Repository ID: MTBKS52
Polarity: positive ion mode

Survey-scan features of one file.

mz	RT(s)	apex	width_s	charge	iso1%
102.129	659	4.1e0	7	-	-
112.956	660	9.1e0	3	-	-
155.961	660	4.1e0	5	-	-
115.966	660	2.5e1	19	-	-
127.974	660	2.0e0	4	-	-
112.519	661	1.5e1	8	-	-
137.972	661	9.1e0	3	-	-
121.097	661	2.0e0	3	-	-
184.981	661	2.4e1	8	-	-
100.013	661	1.1e1	6	-	-
144.975	661	7.1e0	4	-	-
111.522	662	2.8e1	31	-	-
110.522	662	6.1e0	10	-	-
487.246	662	1.1e1	6	-	-
241.889	663	3.0e1	9	-	-
184.988	663	2.4e1	5	-	-
291.193	663	1.1e1	3	-	-
125.978	663	5.1e0	4	-	-
275.878	663	5.1e0	5	-	-
113.015	664	2.1e1	7	-	-
101.006	664	4.1e0	4	-	-
144.985	664	4.1e0	5	-	-
101.971	664	3.0e0	7	-	-
201.008	665	5.1e0	4	-	-
143.959	665	2.0e1	11	-	-
140.990	665	1.4e1	4	-	-
580.289	665	8.1e0	5	-	-
410.802	665	3.0e0	4	-	-
243.887	666	1.2e1	4	-	-
535.220	666	3.0e0	5	-	-
139.993	666	3.5e1	11	-	-
114.975	666	1.3e1	3	-	-
159.972	667	1.2e1	4	-	-
130.007	667	1.1e1	4	-	-
101.508	667	9.1e0	3	-	-
109.017	667	2.0e0	5	-	-
117.960	667	1.2e1	4	-	-
184.984	668	2.7e1	7	-	-
633.198	668	9.1e0	5	-	-
115.963	668	2.3e1	6	-	-
632.206	668	9.1e0	5	-	-
199.173	668	3.0e0	3	-	-
453.776	668	2.0e0	6	-	-
169.984	669	1.3e1	7	-	-
101.073	669	1.1e1	6	-	-
126.960	669	3.0e0	4	-	-
523.129	669	3.0e0	5	-	-
256.903	669	5.1e0	4	-	-
542.319	669	5.1e0	3	-	-
112.187	669	2.0e0	5	-	-
102.129	670	5.1e0	3	-	-
111.981	671	1.8e1	7	-	-
102.125	671	3.0e0	3	-	-
139.987	672	3.5e1	5	-	-
353.268	672	2.2e1	4	-	-
109.519	672	5.1e0	5	-	-
102.033	672	3.0e0	3	-	-
128.956	673	3.1e1	6	-	-
115.967	673	2.1e1	20	-	-
182.978	673	1.8e1	4	-	-
634.198	673	3.0e0	4	-	-
112.520	673	2.0e1	8	-	-
243.893	673	1.4e1	3	-	-
112.975	673	5.1e0	5	-	-
130.008	673	5.1e0	6	-	-
143.965	674	2.5e1	7	-	-
101.007	674	6.1e0	5	-	-
775.425	674	4.1e0	6	-	-
157.997	674	1.0e1	3	-	-
140.954	674	8.1e0	4	-	-
155.971	674	5.1e0	3	-	-
165.987	675	1.5e1	4	-	-
109.020	675	5.1e0	3	-	-
505.259	675	2.1e1	4	-	-
127.977	675	4.1e0	4	-	-
129.947	675	3.0e0	3	-	-
138.979	676	1.0e1	6	-	-
117.960	676	1.0e1	3	-	-
102.028	676	7.1e0	5	-	-
102.092	676	5.1e0	3	-	-
278.904	676	3.0e0	4	-	-
159.968	677	1.1e1	4	-	-
155.989	677	6.1e0	3	-	-
130.019	677	5.1e0	3	-	-
149.021	677	2.0e0	3	-	-
102.129	678	6.1e0	5	-	-
240.101	678	4.1e0	5	-	-
182.985	678	1.6e1	8	-	-
101.507	678	8.1e0	9	-	-
480.297	678	8.1e0	5	-	-
171.991	678	5.1e0	6	-	-
103.957	678	3.0e0	7	-	-
184.989	679	3.4e1	8	-	-
158.006	679	1.3e1	5	-	-
117.964	679	6.1e0	5	-	-
358.801	679	3.0e0	5	-	-
195.999	679	3.0e0	6	-	-
217.858	679	2.0e0	5	-	-
128.954	679	3.0e1	10	-	-
113.016	679	1.6e1	9	-	-
